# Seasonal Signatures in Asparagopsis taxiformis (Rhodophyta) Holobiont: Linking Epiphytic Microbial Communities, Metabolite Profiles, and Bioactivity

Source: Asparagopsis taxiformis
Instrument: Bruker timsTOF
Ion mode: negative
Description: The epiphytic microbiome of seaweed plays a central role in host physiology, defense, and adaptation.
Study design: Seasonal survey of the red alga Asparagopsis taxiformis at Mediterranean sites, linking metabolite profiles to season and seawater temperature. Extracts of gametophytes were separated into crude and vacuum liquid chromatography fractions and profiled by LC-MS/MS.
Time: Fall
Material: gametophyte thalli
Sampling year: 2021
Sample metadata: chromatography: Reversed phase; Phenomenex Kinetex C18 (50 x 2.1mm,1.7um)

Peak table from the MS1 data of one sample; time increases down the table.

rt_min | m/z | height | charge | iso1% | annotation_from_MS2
5.16 | 140.938 | 1.5e4 | - | - |
5.16 | 126.922 | 6.4e3 | - | - |
5.16 | 223.098 | 6.3e3 | - | - |
5.16 | 124.924 | 5.5e3 | - | - |
5.28 | 195.103 | 2.3e4 | 1 | 12 |
5.28 | 240.079 | 3.6e3 | - | - |
5.31 | 167.108 | 1.2e4 | - | - |
5.31 | 255.124 | 9.9e3 | - | - |
5.31 | 226.835 | 4.7e3 | - | - |
5.31 | 418.678 | 3.6e3 | - | - |
5.36 | 372.673 | 2.1e5 | 1 | 4 |
5.36 | 160.843 | 1.6e5 | - | - |
5.36 | 162.841 | 8.0e4 | - | - |
5.36 | 158.845 | 7.7e4 | - | - |
5.36 | 376.669 | 3.2e4 | 1 | 4 |
5.36 | 458.588 | 1.1e4 | - | - |
5.36 | 460.586 | 1.1e4 | - | - |
5.36 | 228.833 | 8.2e3 | - | - |
5.36 | 504.576 | 7.9e3 | - | - |
5.36 | 502.578 | 7.6e3 | - | - |
5.36 | 456.590 | 6.1e3 | - | - |
5.36 | 462.584 | 5.8e3 | - | - |
5.36 | 500.580 | 4.5e3 | - | - |
5.36 | 506.574 | 4.0e3 | - | - |
5.39 | 287.187 | 1.9e5 | 1 | 15 | C15H27O5-
5.39 | 370.675 | 1.3e5 | 1 | 4 |
5.39 | 368.677 | 3.5e4 | 1 | 5 |
5.39 | 225.150 | 2.0e4 | 1 | 16 |
5.39 | 239.078 | 1.9e4 | - | - |
5.39 | 265.142 | 9.7e3 | - | - |
5.39 | 243.160 | 6.4e3 | - | - |
5.39 | 230.831 | 4.3e3 | - | - |
5.39 | 331.151 | 4.0e3 | - | - |
5.41 | 440.181 | 4.3e3 | - | - |
5.44 | 418.199 | 5.2e4 | 1 | 24 |
5.44 | 498.126 | 4.7e3 | - | - |
5.44 | 500.124 | 4.0e3 | - | - |
5.44 | 225.113 | 4.0e3 | - | - |
5.46 | 157.123 | 9.9e3 | - | - |
5.49 | 293.176 | 1.1e5 | 1 | 19 | C17H25O4-
